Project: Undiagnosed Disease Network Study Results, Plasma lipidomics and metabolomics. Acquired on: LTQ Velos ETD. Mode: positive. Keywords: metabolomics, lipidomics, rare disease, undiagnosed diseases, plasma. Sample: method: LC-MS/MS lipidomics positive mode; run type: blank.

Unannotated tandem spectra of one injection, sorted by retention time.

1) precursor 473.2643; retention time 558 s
347.3790 14
353.3362 34
357.4246 29
385.3372 15
388.0349 36
388.9792 15
390.9418 26
413.0799 59
415.1561 61
417.3019 100
429.0720 17
431.2229 22
455.4024 90
456.3960 36

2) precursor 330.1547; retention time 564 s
145.1043 7
186.0580 13
258.0977 1
330.1552 100

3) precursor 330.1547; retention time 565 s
129.0826 28
174.9637 18
186.1477 100
187.0569 19
244.9586 34
255.2028 15
256.0728 15
268.2621 49
270.1851 27
272.1484 34
284.3546 21
311.2820 86
312.3673 66
313.2086 15

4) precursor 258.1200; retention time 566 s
156.9802 9
169.1009 20
173.8066 30
186.1315 29
193.9600 13
197.2363 26
198.0921 54
215.0994 29
222.1047 14
223.1145 10
229.1168 16
230.2739 11
240.2081 40
241.2039 100

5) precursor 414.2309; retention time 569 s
174.0414 4
301.1180 100
302.1423 11
324.3778 18
329.1190 8
329.9277 7
333.1103 5
354.3204 15
357.1531 26
378.1602 6
395.4763 23
396.4749 39
397.2754 32
405.9819 8

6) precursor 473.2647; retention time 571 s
256.2105 12
353.4160 12
357.1400 12
388.9341 11
390.8953 36
412.9894 27
414.1566 14
415.2301 31
417.2479 100
437.3209 13
454.7884 31
455.4536 49
456.2616 24
465.3563 10

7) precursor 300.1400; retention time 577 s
134.0256 10
145.1522 8
158.0724 4
180.0809 10
182.0812 10
197.1573 3
221.1682 10
228.0998 5
240.0792 18
255.8138 5
268.1205 7
282.2002 100
283.2307 88

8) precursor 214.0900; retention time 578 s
58.0703 5
60.0892 11
121.0889 6
124.1395 5
154.1974 14
155.1528 5
157.1273 19
157.9529 19
171.1775 9
173.0356 31
185.8269 11
196.0174 100
197.1983 59

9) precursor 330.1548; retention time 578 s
145.1044 8
186.0582 13
258.0979 1
330.1553 100

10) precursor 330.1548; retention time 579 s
121.1395 15
145.0886 49
157.1527 21
181.1367 18
186.1296 100
187.1389 18
248.0678 56
251.8635 17
258.1553 46
269.3220 39
270.1564 42
272.1560 66
297.1794 16
311.3275 35

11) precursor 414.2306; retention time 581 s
269.1499 8
301.1112 100
302.1993 29
324.3682 11
329.1069 16
353.3673 12
354.7267 14
356.1348 9
357.1384 16
371.2080 7
395.3291 21
396.2971 27
397.2972 30
406.1607 7

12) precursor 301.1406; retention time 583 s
300.9955 1
301.0438 1
301.0601 1
301.0786 1
301.0893 1
301.1445 100
301.2025 1
301.2172 1
301.2479 1

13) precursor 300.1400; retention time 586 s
130.1065 3
133.0611 14
172.2236 9
173.1847 3
186.1117 3
187.1221 5
228.0872 4
240.2427 25
241.2935 19
242.2859 9
254.1147 19
256.0759 9
282.2812 40
283.1897 100

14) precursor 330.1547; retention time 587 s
128.9536 1
145.1044 8
186.0582 13
258.0980 2
330.1554 100

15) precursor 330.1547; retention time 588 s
128.9893 19
145.0932 50
186.0314 100
197.1069 17
213.1857 25
234.9202 14
248.0342 32
258.1944 21
268.2857 64
270.2445 22
272.3180 29
311.2854 43
312.3014 98
313.1924 24

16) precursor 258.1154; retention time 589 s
114.1548 20
128.8795 18
168.1481 11
186.1006 52
196.1163 10
197.9816 24
199.0808 30
215.0362 15
216.1194 11
216.9464 46
223.1758 31
240.2512 100
241.1949 44
248.0306 21

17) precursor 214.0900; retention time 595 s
121.0255 12
128.0927 18
157.1666 42
172.0153 4
172.9831 40
195.2484 11
196.1039 100
197.2248 60
204.2510 56

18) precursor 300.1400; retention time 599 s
108.1385 16
121.0439 11
155.0044 13
188.0991 23
199.1454 19
212.1680 12
236.1440 16
240.2908 76
242.2537 12
255.1014 21
263.9879 13
266.2414 24
282.2865 100
283.2856 61

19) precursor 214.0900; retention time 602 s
99.0143 11
152.1929 5
154.1898 13
157.1335 21
157.9879 4
168.0288 65
171.1711 24
172.1479 46
173.0490 100
196.2464 50
197.2173 28

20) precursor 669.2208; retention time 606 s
283.3239 28
311.3197 35
482.9835 27
587.0549 90
591.3410 28
594.8992 26
609.0550 59
611.2338 82
625.0816 34
650.3741 29
651.4926 100
652.5217 42
660.2103 74
661.2391 27

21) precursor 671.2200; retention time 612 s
504.3083 16
536.3692 17
575.0881 14
586.1774 28
588.8155 34
589.4208 18
611.3241 17
612.6658 14
613.3686 13
652.4321 20
653.3549 100
654.3589 71
654.9997 56
661.8868 32

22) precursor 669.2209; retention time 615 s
311.3546 16
551.2146 17
553.0922 32
583.6185 25
584.8865 17
587.2790 85
609.1593 75
611.0040 25
611.7178 19
624.9848 25
631.2046 17
651.4142 100
652.4481 35
660.4642 74

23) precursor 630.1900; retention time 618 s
371.1348 29
372.1145 20
373.1599 62
415.3204 32
447.0389 20
545.1105 39
548.0158 41
570.2481 19
585.5898 21
594.6887 20
595.3640 30
611.8301 27
612.5938 100
613.4869 54

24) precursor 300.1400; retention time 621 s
168.0928 19
199.1436 9
200.0820 52
207.2201 46
232.2562 24
234.0177 22
240.1295 72
254.2092 56
256.0497 14
261.9778 41
265.2454 10
269.0368 46
277.0372 20
282.3519 100

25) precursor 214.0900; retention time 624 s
87.0818 6
99.0589 26
123.9639 5
154.0975 18
155.1782 65
157.9671 55
168.1279 25
171.1759 35
173.0591 50
186.1320 19
196.1999 100
196.8851 33

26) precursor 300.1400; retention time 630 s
97.9955 13
99.0202 29
113.9712 9
157.1038 11
176.0349 18
205.1030 22
214.0544 10
214.9221 13
240.0832 43
242.2215 13
254.2412 25
258.8035 23
282.0885 100
283.1814 80

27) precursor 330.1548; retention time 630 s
128.9534 1
145.1043 8
186.0581 13
258.0980 1
330.1552 100

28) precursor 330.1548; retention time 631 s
128.9473 18
145.1857 11
171.0985 11
186.0331 58
187.1317 9
215.2049 9
245.0103 15
254.2264 9
258.2325 10
272.0335 21
286.0871 13
311.2538 43
312.3145 100
313.3055 37

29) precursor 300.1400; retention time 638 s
81.0706 3
110.0958 8
199.0775 14
220.2743 7
239.9421 100
240.9948 5
241.9911 5
257.0364 16
258.1717 19
261.7861 4
263.7861 13
269.8967 6
282.3055 84
283.3315 12

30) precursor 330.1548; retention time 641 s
129.0044 5
145.1333 7
186.1001 37
212.1457 5
213.2031 5
244.7979 6
268.3152 10
269.2182 4
270.1028 10
271.0260 5
272.1009 9
312.2894 20
313.1451 11
330.1575 100

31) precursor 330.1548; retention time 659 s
186.0717 74
213.1947 17
248.0948 35
252.1260 11
256.1463 19
259.0934 15
268.3236 18
270.1158 29
271.0161 11
272.1554 25
289.0174 21
311.3445 25
312.2667 100
313.2141 17

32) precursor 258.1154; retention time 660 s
68.9234 22
169.1135 30
184.0775 14
185.2207 9
196.9910 8
198.0049 37
199.1091 31
216.1833 31
216.9424 29
223.2584 8
225.2441 13
238.1672 9
240.2762 100
241.1921 64

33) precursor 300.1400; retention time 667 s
123.1060 32
183.0692 20
200.1223 30
207.9192 31
211.1154 23
215.0738 25
240.0840 44
241.0463 33
242.0263 32
244.0682 18
256.0790 47
268.2291 25
282.3356 100
283.1902 16

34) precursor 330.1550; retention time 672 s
145.1354 19
186.1323 98
211.2362 9
229.2064 15
244.9967 17
248.1518 22
256.2294 10
259.1670 10
267.2027 14
272.1178 36
309.8455 11
311.2271 60
312.2379 100
313.2758 20

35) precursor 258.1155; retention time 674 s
126.0027 11
137.1762 10
171.1528 13
186.1958 34
199.2175 16
199.9630 14
201.1859 9
212.1806 9
213.0363 15
214.1682 13
216.0773 13
239.2799 14
240.2513 100
241.2043 85

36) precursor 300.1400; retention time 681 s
142.0841 19
143.0387 12
174.2093 44
182.9206 31
238.1619 25
240.0476 12
242.1241 43
243.2666 11
254.0009 26
265.1674 16
268.0598 14
270.2681 12
282.3460 29
283.2009 100

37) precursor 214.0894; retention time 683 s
97.0326 14
109.0706 32
154.0260 36
155.1201 33
172.8865 13
196.1576 100
197.1386 21

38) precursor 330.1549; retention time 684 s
128.9487 21
186.1210 82
199.1548 30
244.8806 50
247.1938 25
248.0252 39
268.2750 72
269.2354 23
270.2363 32
274.0681 27
294.3405 27
311.3749 65
312.1811 100
313.2386 88

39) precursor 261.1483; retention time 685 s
107.0979 37
161.0868 34
165.0756 38
178.9507 51
201.1897 69
203.0193 91
203.9902 36
215.2170 34
217.1449 89
219.1739 27
219.9276 77
225.2602 24
243.1533 100
244.0055 39

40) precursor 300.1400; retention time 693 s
133.1201 30
144.0243 8
181.9839 12
188.1578 13
228.2830 27
232.0434 13
240.2228 25
242.0674 71
255.9830 7
258.0678 24
259.0724 37
264.1671 33
282.1710 100
283.1514 66

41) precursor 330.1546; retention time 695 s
129.0492 22
145.1427 20
186.0655 99
244.8926 39
248.0251 50
253.8611 17
255.0822 21
257.9800 17
270.0054 25
272.1611 42
288.3262 40
311.2190 55
312.2988 78
313.2786 100

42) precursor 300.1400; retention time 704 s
81.0148 11
142.0900 25
168.0579 8
184.1711 7
199.1907 8
200.1734 6
210.1622 20
212.1676 13
236.2714 8
240.0432 6
242.0726 29
257.1932 17
265.1570 8
282.7693 100

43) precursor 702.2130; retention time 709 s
133.0857 8
147.0657 7
223.0645 29
225.0440 6
266.9989 20
281.0511 43
285.0101 12
299.0591 10
341.0181 46
355.0700 100
359.0281 10
371.0988 8
429.0939 13
618.2717 6

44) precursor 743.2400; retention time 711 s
564.3480 18
599.8320 15
623.5845 15
644.7999 17
658.1523 21
661.0870 46
683.0765 38
685.1444 15
705.4212 15
707.1974 32
723.4171 17
724.5267 16
725.5613 100
726.5032 31

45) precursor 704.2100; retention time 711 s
223.1031 20
357.1433 17
371.0482 26
372.1613 18
373.1114 39
428.9688 19
430.0771 20
431.0844 49
445.1044 40
446.1545 24
447.0403 78
669.0727 100
686.1396 14
695.6916 13

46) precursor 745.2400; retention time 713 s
477.5262 12
489.4430 9
530.3417 11
578.3670 11
629.3965 9
640.7826 11
660.2558 8
661.1839 13
663.1161 18
667.6183 14
685.1398 25
685.9367 10
701.3757 29
727.7363 100

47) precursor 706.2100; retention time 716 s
357.1515 15
371.1443 16
373.1255 43
374.0086 16
374.9875 19
431.1241 29
433.1100 27
447.2944 44
448.2625 29
449.1514 51
646.5610 14
671.1992 100
688.4683 15
689.4024 35

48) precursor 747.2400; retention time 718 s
357.2324 7
463.2281 7
547.3606 50
548.4694 12
604.3480 10
649.6574 14
662.0195 9
665.1153 14
686.9467 10
703.2883 11
711.1458 13
729.5087 100
730.5022 36
739.0045 24

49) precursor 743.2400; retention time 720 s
352.8524 13
611.5382 20
623.4628 78
624.6082 15
628.1334 15
658.0212 19
661.2612 28
682.9678 24
699.9545 19
701.0161 19
707.1727 18
724.6855 100
725.5620 63
726.5613 41

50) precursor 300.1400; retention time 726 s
168.0956 72
169.2094 37
198.1805 54
215.0989 44
215.9756 41
240.1255 20
241.0868 33
241.9285 94
243.2273 26
244.1645 50
254.2564 33
256.2059 34
265.1999 27
283.1889 100

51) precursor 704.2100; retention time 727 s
447.2342 6
504.2959 9
569.1616 10
585.2899 8
619.3443 9
642.7175 7
644.2603 11
645.5639 10
646.7191 8
685.7598 8
686.5356 38
687.3794 25
695.2798 100
696.1132 15

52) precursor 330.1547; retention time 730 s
145.0848 25
186.1614 66
244.9663 17
248.0388 16
254.0231 21
255.1465 23
258.2000 16
268.3042 49
270.1564 29
272.1238 17
273.0459 17
311.2927 28
312.2638 100
313.0844 40

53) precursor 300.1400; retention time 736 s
212.0883 83
218.0239 10
228.1908 57
240.1682 100
240.9894 38
254.1774 46
258.2432 20
260.1345 67
282.3514 56
283.2276 100

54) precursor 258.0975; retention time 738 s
119.0642 4
123.0919 5
136.9144 7
186.0087 8
198.0853 47
200.0969 4
213.0950 15
214.9927 4
216.0666 25
216.8417 22
239.1506 45
240.1065 100
241.0483 69
242.7713 11

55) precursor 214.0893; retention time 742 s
58.0729 29
106.0840 100
112.0445 12
114.0884 27
125.1660 59
137.1141 23
157.0646 45
172.1890 33

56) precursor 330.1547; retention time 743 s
145.1554 48
186.1064 100
187.0583 25
211.0137 12
245.0640 50
248.0766 19
252.1312 13
253.1265 14
255.2085 15
268.3266 34
270.2241 44
311.2802 37
312.2809 54
313.2315 12

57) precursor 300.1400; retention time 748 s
95.1097 15
106.0643 34
128.9774 19
142.0919 29
145.9867 51
167.9850 70
204.1992 20
208.0782 38
226.1841 47
240.0024 100
257.0966 18
268.2672 30
272.3335 18
281.2579 21

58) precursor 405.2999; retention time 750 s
110.8884 3
128.9535 23
144.9292 4
149.0234 100
164.9203 26
240.9054 6
259.0820 4
262.9815 6
272.0349 3
303.7323 3
322.9099 9
332.3423 3
346.9146 4

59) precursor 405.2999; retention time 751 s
85.1107 27
99.0966 28
113.1239 52
127.0840 54
149.0071 38
247.1136 47
261.1203 100
275.0804 85
279.2032 24
289.1150 38
293.2584 15
320.9191 14
322.9177 26
347.0252 15

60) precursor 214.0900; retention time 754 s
80.9339 3
100.1395 24
121.1590 3
128.0756 3
129.1525 7
135.0351 11
153.1839 17
157.1008 34
172.1309 7
172.9852 40
182.0791 9
194.1161 5
196.1580 100
197.2431 22

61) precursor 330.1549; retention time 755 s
145.1088 33
186.0322 100
211.0451 27
245.0369 51
248.1278 46
254.0220 25
258.1297 25
268.2398 26
270.2322 52
272.1233 83
289.0923 25
311.3394 43
312.3760 91
313.1409 32

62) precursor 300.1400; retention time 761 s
137.1276 4
160.9688 12
212.2408 4
236.1036 8
238.9422 13
239.9915 73
242.2688 38
258.2524 14
259.0998 35
265.1987 19
281.8516 48
283.1985 100

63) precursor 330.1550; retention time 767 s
128.9860 23
145.1014 32
186.0976 100
187.1836 16
217.7603 20
245.0836 18
248.1304 75
251.0281 13
258.2368 21
270.0763 14
272.0599 53
295.2372 15
296.9257 14
311.3104 40

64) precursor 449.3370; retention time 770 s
85.1026 19
290.1725 27
291.1774 32
308.3797 25
363.9620 19
365.0181 29
367.0496 41
389.1841 67
391.1235 51
392.0002 16
403.1573 18
431.3386 100
432.5107 21
449.3314 63

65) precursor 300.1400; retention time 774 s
143.9839 6
179.1378 17
236.2442 5
240.1615 77
244.3077 5
254.1794 6
261.8746 10
266.2847 12
283.2511 100

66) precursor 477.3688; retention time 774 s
128.9536 100
133.0862 25
144.9273 8
164.9205 79
167.9939 48
277.2158 15
278.2188 9
309.2412 12
310.9035 9
334.8669 13
357.1471 77
358.1471 10
444.1926 9
445.2065 9

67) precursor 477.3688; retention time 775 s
128.9833 5
168.0154 7
357.2554 15
392.6747 20
394.9963 16
417.0453 26
418.1762 6
419.0299 16
441.4926 10
445.2224 11
459.1948 38
460.2305 100
468.0559 6
469.3651 8

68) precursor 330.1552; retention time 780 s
129.0338 33
145.0128 25
165.0174 26
181.2185 20
186.1761 100
187.2103 18
229.2874 18
244.8910 20
247.8696 61
252.0589 16
258.1428 24
271.9911 73
273.9407 23
313.3183 55

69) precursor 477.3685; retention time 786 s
167.9929 10
301.2216 8
357.1906 16
359.1839 9
391.9931 8
392.8392 15
417.0996 18
418.1466 8
419.0155 11
441.3257 12
445.3179 13
459.3456 36
460.2754 100
477.3720 52

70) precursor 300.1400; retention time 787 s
123.1026 14
177.1555 19
179.1552 27
182.1861 33
240.0762 41
242.2139 20
247.1624 22
253.2518 28
258.2403 14
259.1705 14
264.2135 23
272.3265 90
282.3246 32
283.1804 100

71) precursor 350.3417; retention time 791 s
112.1091 3
115.1382 5
143.1189 3
144.0795 4
154.1900 5
168.1446 2
171.0724 100
196.1874 3
218.0757 76
238.2537 2
266.1429 3
294.3687 3
332.2816 7
333.2668 4

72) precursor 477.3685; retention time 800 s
168.0547 9
309.1767 6
357.2682 12
361.0616 6
391.9901 6
393.0054 11
395.0819 9
403.2507 6
417.2475 12
418.2865 8
419.0335 20
445.3282 11
459.3347 49
460.2712 100

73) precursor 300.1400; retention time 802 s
106.0988 12
145.0069 10
164.0953 22
182.0732 3
186.1376 9
218.0528 14
239.2829 13
239.9910 25
241.0237 9
244.2582 13
264.0066 15
282.1200 100
283.2116 29

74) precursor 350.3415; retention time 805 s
112.1412 7
115.1296 5
143.1284 4
144.1594 4
171.1063 100
182.1518 4
196.2139 4
210.2457 5
218.1524 94
265.0415 3
292.0186 4
292.9630 4
332.3286 6
333.3068 5

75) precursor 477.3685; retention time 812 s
103.8691 13
128.9538 100
164.9206 72
167.9935 44
265.1135 14
282.1793 14
309.2429 22
357.1473 95
374.2397 13

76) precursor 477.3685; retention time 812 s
168.0236 10
301.2938 8
309.2467 7
357.1831 11
392.3921 7
395.0794 16
401.0576 8
416.9971 16
419.1446 16
420.1441 7
434.0551 8
445.3409 16
459.3111 59
460.3180 100

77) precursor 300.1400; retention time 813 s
114.1046 10
129.0586 13
168.0734 11
181.1085 37
182.1720 12
199.2451 17
203.2412 31
240.2473 75
240.9903 10
258.1595 13
265.2889 10
269.3086 26
282.2478 80
283.1881 100

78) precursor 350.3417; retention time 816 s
86.0948 35
115.0870 3
143.0492 6
144.1364 9
154.2020 6
171.1055 100
196.1444 5
218.1270 84
247.2222 4
266.2868 3
290.3640 4
293.0156 3
332.2049 9
333.2700 4

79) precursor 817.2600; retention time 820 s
282.8803 6
385.4265 5
547.5226 5
711.6396 4
732.8373 5
734.7252 5
735.3547 8
756.9449 10
757.6274 7
758.9107 4
773.2281 5
798.6942 14
799.7628 100
800.7451 42

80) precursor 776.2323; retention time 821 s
147.0655 7
149.0450 11
223.0637 20
225.0431 6
266.9990 20
281.0513 43
285.0099 13
299.0617 13
341.0178 42
355.0701 100
359.0294 15
371.1008 5
415.0377 7
429.0889 12

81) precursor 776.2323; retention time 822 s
223.0697 4
281.0546 25
297.0624 11
340.9648 7
355.0723 27
371.0852 39
389.1345 5
429.1025 33
445.1058 33
503.0670 67
519.1332 18
725.2133 4
739.4463 6
741.0748 100

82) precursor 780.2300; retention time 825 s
281.9684 8
282.9909 11
357.0941 9
372.1636 8
373.1335 15
431.1771 15
432.1126 10
433.0657 9
447.1346 12
504.0565 7
505.0989 23
506.1227 17
507.1270 28
745.0951 100

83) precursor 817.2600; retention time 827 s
282.9135 19
385.2278 19
429.3591 7
535.5020 14
539.1746 11
668.6987 8
697.2800 12
732.3480 8
735.1761 8
757.8535 17
771.8207 7
794.9195 10
799.6778 100
800.8015 33

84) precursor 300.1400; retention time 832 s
81.0536 17
114.0682 10
123.1310 25
155.1723 100
200.2405 10
223.1815 21
237.2761 53
239.9634 21
242.2079 19
254.1540 28
259.0233 38
282.2729 52
283.3326 77
284.0587 32

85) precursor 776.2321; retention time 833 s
147.0667 7
149.0452 8
207.0325 5
223.0643 16
266.9991 22
281.0515 41
285.0098 16
299.0605 14
341.0185 43
355.0704 100
359.0277 15
415.0398 6
429.0844 6
529.7159 5

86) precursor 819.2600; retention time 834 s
284.1053 18
388.3516 20
507.5197 19
539.3882 24
734.3843 25
737.1522 41
756.9440 47
758.6996 35
759.5435 33
761.6329 21
775.3588 30
782.0543 28
801.7574 100
802.6301 83

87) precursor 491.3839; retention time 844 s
128.9535 71
133.0859 15
164.9206 95
198.8947 11
243.8631 10
248.1521 10
275.1232 9
329.3228 10
361.9351 11
371.1632 100
372.1672 17
382.9784 10
423.2080 10
438.7701 11

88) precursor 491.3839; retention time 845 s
358.2142 14
371.2788 28
403.1037 12
406.0473 18
406.9513 16
408.8840 28
431.1779 26
432.6528 19
455.1792 11
473.3643 48
474.1889 15
482.7286 100
483.4593 61
491.3797 34

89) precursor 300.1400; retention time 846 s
105.9416 83
160.0191 16
168.0180 27
239.9333 75
244.1746 100
256.0899 28
258.1797 60
264.2359 66
271.9683 69
276.9107 27
282.3160 53

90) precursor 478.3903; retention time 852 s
128.9535 35
164.9207 17
167.9935 100
169.9913 5
327.2709 5
334.8655 5
338.9685 5
358.1480 7
392.8161 4
397.7630 3
460.2378 10

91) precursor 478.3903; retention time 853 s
167.9982 6
279.2655 4
392.8852 8
395.8369 4
397.0363 9
418.2743 4
419.1625 8
420.0913 9
420.9621 9
433.2799 100
434.0907 4
459.4925 9
460.2038 37
461.1986 26
